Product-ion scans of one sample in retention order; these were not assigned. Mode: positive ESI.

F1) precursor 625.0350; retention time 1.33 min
ms2 = [(622.028,999),(623.032,287),(540.007,143),(477.988,63),(558.020,47)]

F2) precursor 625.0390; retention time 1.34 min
ms2 = [(622.028,999),(623.032,271),(540.006,126),(477.988,46),(475.993,42),(558.020,41)]

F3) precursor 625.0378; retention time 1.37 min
ms2 = [(622.028,999),(623.032,232),(540.006,156),(477.989,58),(558.019,56),(393.969,50),(475.996,42)]

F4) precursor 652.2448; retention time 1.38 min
ms2 = [(310.126,999),(292.114,282),(622.029,160),(264.121,129),(311.124,124),(244.100,119),(282.128,108),(112.042,100),(166.082,91),(216.041,75),(129.109,71),(86.025,70),(177.047,69),(472.182,65),(120.081,63),(552.987,62),(282.092,61),(415.059,60),(167.086,58),(273.064,57),(132.081,55),(162.089,55),(246.076,55),(276.113,55),(612.865,55)]

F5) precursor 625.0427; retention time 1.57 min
ms2 = [(622.029,999),(623.031,266),(540.004,147),(477.991,52)]

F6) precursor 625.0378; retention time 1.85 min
ms2 = [(622.029,999),(623.033,243),(540.006,154),(477.987,63),(558.018,54)]

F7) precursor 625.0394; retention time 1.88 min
ms2 = [(622.029,999),(623.030,288),(540.006,130),(558.014,61),(477.988,54)]

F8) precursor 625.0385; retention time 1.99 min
ms2 = [(622.029,999),(623.033,271),(540.007,142),(477.991,54),(558.018,48)]

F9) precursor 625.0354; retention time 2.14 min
ms2 = [(622.029,999),(623.032,272),(540.005,163),(477.989,78),(558.015,52),(455.984,45)]

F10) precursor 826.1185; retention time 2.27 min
ms2 = [(622.028,999),(188.069,704),(205.094,197),(623.032,180),(189.073,57),(621.952,50),(206.098,45)]

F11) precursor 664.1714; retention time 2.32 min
ms2 = [(437.153,999),(566.196,866),(622.031,668),(293.101,457),(567.199,244),(664.166,244),(438.166,181),(438.141,157),(568.189,146),(159.058,126),(178.033,121),(535.118,116),(261.130,115),(184.097,113),(548.172,107),(439.139,103),(357.094,101),(569.194,80),(262.067,78),(503.166,70),(327.099,69),(491.175,69),(177.029,67),(492.163,61),(288.066,56),(341.180,55),(568.110,52),(539.992,52),(545.299,52),(558.018,52),(313.148,51),(485.145,49),(112.051,49),(308.065,48),(439.093,48),(156.076,47)]

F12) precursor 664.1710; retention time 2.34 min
ms2 = [(437.152,999),(566.193,743),(293.100,306),(177.035,213),(664.171,200),(622.033,194),(567.206,189),(231.043,143),(184.099,140),(438.156,134),(259.112,131),(535.133,124),(439.149,103),(491.168,89),(548.182,84),(568.194,84),(183.038,80),(419.146,77),(359.097,71),(549.177,67),(325.099,65),(589.155,63),(261.129,59),(294.102,54),(503.172,49),(209.001,45)]

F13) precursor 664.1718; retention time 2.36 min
ms2 = [(437.151,999),(566.198,793),(293.098,494),(567.196,276),(177.032,252),(438.155,215),(664.170,210),(259.111,202),(622.029,180),(184.097,135),(548.182,128),(231.042,121),(439.152,107),(535.132,97),(568.195,93),(254.060,89),(325.099,79),(159.060,78),(491.159,63),(419.145,62),(261.131,61),(294.103,60),(359.099,59),(288.063,59),(142.087,57),(209.002,56),(335.084,47),(357.089,46)]

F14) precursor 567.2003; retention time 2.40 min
ms2 = [(313.140,999),(180.085,133),(314.141,130),(194.103,83),(331.153,81),(131.080,46),(300.077,44),(274.092,43),(133.061,41),(517.292,41)]

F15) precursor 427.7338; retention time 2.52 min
ms2 = [(136.061,999),(144.064,522),(186.056,162),(97.026,129),(137.063,129),(138.065,105),(183.080,78),(108.050,77),(148.077,77),(341.665,77),(256.174,76),(95.062,75),(176.034,71),(283.153,70),(120.044,69),(400.198,68),(301.199,65),(145.053,63),(192.109,63),(380.221,63),(213.123,62),(129.105,62),(246.978,62),(359.659,62),(405.207,62),(143.081,61),(211.149,61),(188.087,60),(176.069,59),(328.179,59),(150.047,57),(341.175,57),(312.202,56),(382.179,56)]

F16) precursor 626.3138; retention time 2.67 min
ms2 = [(623.032,999),(624.032,331),(155.083,128),(353.173,125),(540.012,110),(541.012,107),(274.123,95),(622.969,94),(395.969,85),(335.173,83),(559.019,83),(622.033,80),(413.976,77),(238.127,76),(476.978,71),(478.990,69),(136.065,66),(199.118,63),(375.184,59),(341.152,54),(626.311,54),(477.989,54),(570.290,52),(393.963,50),(422.983,49),(247.129,48),(336.177,47),(207.034,46),(488.218,46),(99.041,45),(361.208,44),(349.985,44),(382.067,44),(465.115,44),(141.098,43),(153.081,43)]

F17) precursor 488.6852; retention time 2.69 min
ms2 = [(313.138,999),(314.139,309),(148.061,278),(180.087,204),(277.104,200),(331.149,160),(196.061,155),(197.061,127),(226.118,124),(406.143,119),(214.092,110),(259.085,110),(194.098,105),(343.113,103),(253.130,95),(198.126,87),(189.082,85),(229.086,84),(102.053,83),(130.052,83),(195.111,82),(156.111,81),(132.044,71),(344.110,67),(101.063,65),(129.099,64),(230.120,63),(251.159,63),(187.072,62),(215.074,62),(145.054,61),(237.126,60),(300.130,60),(430.204,60),(390.236,59),(66.965,58)]

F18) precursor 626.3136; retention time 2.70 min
ms2 = [(623.028,999),(624.024,256),(542.025,103),(353.183,101),(622.033,98),(541.016,91),(155.084,73),(393.974,72),(209.087,71),(622.947,71),(171.114,70),(269.938,62),(289.943,58),(456.984,52),(110.032,51),(335.182,48),(479.003,48),(212.102,47),(392.950,47),(455.971,46),(354.199,46),(274.143,45),(558.970,45),(227.105,45),(457.990,43),(415.971,43),(477.998,43),(112.059,41),(247.898,41),(375.187,41),(97.026,41),(314.152,41),(351.956,40)]

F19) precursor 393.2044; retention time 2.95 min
ms2 = [(136.061,999),(243.086,125),(341.122,99),(137.062,88),(359.138,76),(232.080,56),(348.071,46)]

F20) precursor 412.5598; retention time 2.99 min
ms2 = [(136.062,999),(397.017,151),(129.103,130),(147.121,95),(335.069,90),(156.080,78),(180.098,74),(136.008,69),(137.063,69),(359.059,64),(397.088,61),(86.099,59),(95.042,59),(229.109,57),(403.028,57),(241.134,54),(120.041,52),(143.114,52),(401.021,52),(197.131,52),(348.071,51),(169.102,49),(301.151,49),(341.411,49),(92.051,47),(120.082,47),(278.160,47),(158.097,47),(101.109,46),(184.076,45),(393.307,45),(184.944,45),(120.920,44),(185.094,44),(126.056,43),(175.124,43)]

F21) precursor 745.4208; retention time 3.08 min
ms2 = [(745.421,999),(248.125,132),(317.149,108),(335.199,65),(278.119,59),(399.232,58),(254.168,57),(481.269,56),(676.350,54),(341.163,53),(318.124,52),(377.147,48),(147.077,47),(325.161,46),(515.248,46),(600.354,46),(463.183,44),(249.130,44),(347.171,43),(357.217,43),(168.066,41),(421.255,41),(728.432,40),(235.036,40),(189.054,38),(253.165,38)]

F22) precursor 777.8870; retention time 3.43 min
ms2 = [(316.112,999),(387.151,817),(288.115,350),(227.066,333),(245.078,303),(317.114,243),(187.068,135),(773.412,126),(388.155,124),(244.090,118),(486.220,113),(143.117,107),(133.044,93),(133.065,91),(298.102,87),(359.166,74),(134.065,74),(258.151,74),(171.119,71),(226.119,68),(258.110,64),(676.753,63),(214.158,61),(262.106,56),(289.120,56),(369.153,53),(291.138,52),(133.105,51),(389.157,50),(215.100,49),(431.213,48),(459.254,48),(333.137,48),(247.079,47),(313.147,47),(774.742,47)]

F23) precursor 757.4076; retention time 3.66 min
ms2 = [(284.160,999),(383.230,542),(256.165,224),(185.093,188),(496.313,153),(285.161,147),(384.230,119),(243.133,119),(213.160,93),(244.092,87),(262.103,65),(342.201,56),(185.163,55),(497.313,53)]

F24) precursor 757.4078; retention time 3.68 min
ms2 = [(284.161,999),(383.230,482),(256.169,257),(285.159,218),(185.094,132),(384.231,128),(496.313,121),(213.157,116),(129.100,91),(244.092,87),(243.133,79),(262.106,75),(375.184,59),(342.201,58),(215.139,58),(270.180,58),(227.067,54),(355.232,51),(185.169,42),(257.185,41)]

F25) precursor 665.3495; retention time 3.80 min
ms2 = [(622.030,999),(665.346,335),(622.325,138),(204.089,112),(143.124,86),(385.243,79),(332.668,76),(634.371,74),(144.069,73),(147.075,73),(553.950,73),(621.970,71),(330.146,69),(650.265,66),(285.169,64),(168.048,63),(213.120,59),(605.311,59),(304.141,57),(136.073,54),(200.108,54),(386.206,54),(415.185,54),(102.052,53),(360.136,53),(131.077,52),(384.234,52)]

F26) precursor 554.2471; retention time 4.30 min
ms2 = [(554.241,999),(518.222,239),(536.231,223),(126.021,79),(148.001,73),(462.258,51),(537.234,51),(337.250,45),(519.229,43),(501.239,42),(126.129,41),(281.229,40),(463.262,40),(199.145,39),(246.069,39),(502.155,38),(512.285,37),(116.066,36),(201.072,35),(535.192,34),(209.090,34),(536.183,34)]

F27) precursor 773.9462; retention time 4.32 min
ms2 = [(480.277,999),(481.281,286),(498.289,231),(462.266,208),(482.279,89),(499.290,87),(516.299,74),(463.270,70)]

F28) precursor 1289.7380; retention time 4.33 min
ms2 = [(1031.589,999),(1032.604,542),(1033.600,359),(480.273,278),(1034.593,125),(1031.493,81),(516.317,80),(481.270,76),(516.290,60),(498.280,57),(1031.444,49),(1033.501,45),(566.205,44)]

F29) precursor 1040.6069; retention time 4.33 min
ms2 = [(1031.585,999),(480.280,933),(1032.594,574),(516.302,453),(481.283,281),(533.328,201),(498.284,198),(1033.591,179),(538.275,155),(517.297,136),(482.274,132),(499.292,131),(462.271,83),(539.278,67),(1034.583,65),(1014.600,64),(1031.848,64),(1034.644,64),(481.225,56),(518.298,54),(320.256,51),(511.229,46),(516.242,46),(482.223,45),(1031.375,41),(496.276,41),(1035.593,41)]

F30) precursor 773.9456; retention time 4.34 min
ms2 = [(480.277,999),(481.281,280),(462.267,251),(498.289,236),(516.299,77),(482.276,72),(499.292,69),(463.271,59),(126.022,45)]

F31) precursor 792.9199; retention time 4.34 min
ms2 = [(480.277,999),(498.291,218),(481.282,211),(462.273,197),(516.300,120),(482.281,114),(538.288,68),(126.022,61),(337.250,59),(539.305,52)]

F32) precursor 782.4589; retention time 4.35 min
ms2 = [(480.277,999),(498.286,327),(481.282,260),(538.281,235),(516.297,212),(462.268,160),(463.273,112),(517.318,92),(482.284,90),(533.322,65),(500.303,52),(540.291,47)]

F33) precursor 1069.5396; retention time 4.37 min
ms2 = [(480.279,999),(538.282,420),(498.287,385),(462.268,367),(481.280,342),(539.298,183),(1031.604,165),(1032.589,157),(482.285,145),(1069.536,142),(516.285,129),(499.287,124),(500.290,96),(1053.581,96),(997.499,93),(517.307,92),(204.082,88),(518.300,84),(899.977,80),(979.483,74),(999.514,64),(501.302,64),(662.391,64),(337.253,63),(1033.504,61),(218.107,59),(1017.549,57),(1033.634,56),(1033.555,55),(148.076,53),(1054.583,53),(177.135,51),(187.055,50),(483.288,50),(484.254,50),(129.065,48)]

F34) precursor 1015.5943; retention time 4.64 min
ms2 = [(462.267,999),(480.277,629),(498.288,514),(516.298,406),(463.271,302),(499.289,197),(481.277,179),(464.277,131),(517.300,130),(337.256,88),(482.272,55),(338.252,42)]

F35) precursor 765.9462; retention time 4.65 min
ms2 = [(462.265,999),(480.279,796),(498.285,528),(516.292,271),(463.266,260),(481.270,206),(464.270,198),(517.299,181),(499.293,141),(337.250,112),(482.288,99),(500.285,69),(338.254,54)]

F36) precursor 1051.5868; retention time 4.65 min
ms2 = [(1031.587,999),(516.298,885),(533.325,703),(1032.587,581),(498.286,501),(517.304,384),(534.326,324),(1033.590,285),(462.270,267),(480.281,197),(538.283,148),(499.286,136),(463.270,131),(1034.590,118),(481.277,112),(1031.672,103),(535.330,99),(1035.594,73),(539.278,72),(337.249,55),(500.287,54),(413.274,53),(389.924,48),(588.776,48),(540.270,43),(520.266,42)]

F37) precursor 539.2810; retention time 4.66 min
ms2 = [(148.003,999),(395.256,381),(484.244,368),(413.264,312),(502.263,207),(338.257,196),(503.260,180),(462.271,143),(465.266,138),(466.280,121),(463.275,110),(396.254,106),(320.246,105),(464.265,102),(337.253,93),(395.221,89),(536.230,86),(414.267,85),(537.228,80),(359.236,70),(258.136,68),(208.065,67),(199.150,66),(462.176,64),(521.273,63),(396.200,62),(150.002,61),(227.141,61),(212.154,60),(501.236,60),(186.100,59),(203.147,57),(93.068,55),(254.073,55),(295.215,55),(126.021,53)]

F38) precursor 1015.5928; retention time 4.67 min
ms2 = [(462.269,999),(498.289,911),(480.276,656),(463.269,366),(516.300,273),(481.278,230),(499.292,179),(337.256,158),(517.307,158),(482.281,130),(338.254,107),(464.273,76),(533.308,73),(463.193,67),(465.278,64),(420.250,61),(518.294,59),(358.670,58),(133.106,55),(500.296,54),(459.182,51)]

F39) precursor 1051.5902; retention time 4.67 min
ms2 = [(1031.588,999),(516.301,692),(1032.593,619),(533.327,579),(498.285,535),(1033.596,394),(480.274,385),(462.264,311),(534.326,247),(517.303,226),(538.281,223),(499.286,205),(463.266,180),(481.282,116),(1034.609,101),(518.320,87),(535.322,87),(1031.484,84),(1034.580,83),(533.269,70),(500.283,64),(539.299,64),(1035.530,54),(1048.615,49),(337.253,46),(536.314,45),(1015.577,43),(496.275,43)]

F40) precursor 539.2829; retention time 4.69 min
ms2 = [(148.004,999),(337.253,302),(484.253,279),(413.266,275),(395.250,256),(502.253,250),(414.267,156),(295.209,154),(520.274,149),(149.009,145),(504.248,114),(462.262,105),(396.255,102),(485.243,100),(150.002,95),(227.141,82),(338.247,82),(500.240,79),(377.239,74),(320.243,69),(272.066,68),(504.207,65),(520.211,61),(201.154,61),(486.262,60),(395.104,57),(500.214,57),(157.101,56),(146.107,56),(299.055,56),(126.022,55),(506.228,55),(358.240,51),(521.251,51),(230.030,48)]

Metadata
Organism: Mus musculus
Mass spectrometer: maXis
Study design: Mouse liver extracts from antibiotic-treated mice that were gavaged with bile acids (glycocholic, taurocholic and amino acid-conjugated cholic acids). The study looks at bile acid conjugates in the liver.
Material: liver
Treatment: antibiotics and bile acid gavage
Title: Antibiotic Mice Liver data
Tags: Antibiotics, Gavage, Bile acids
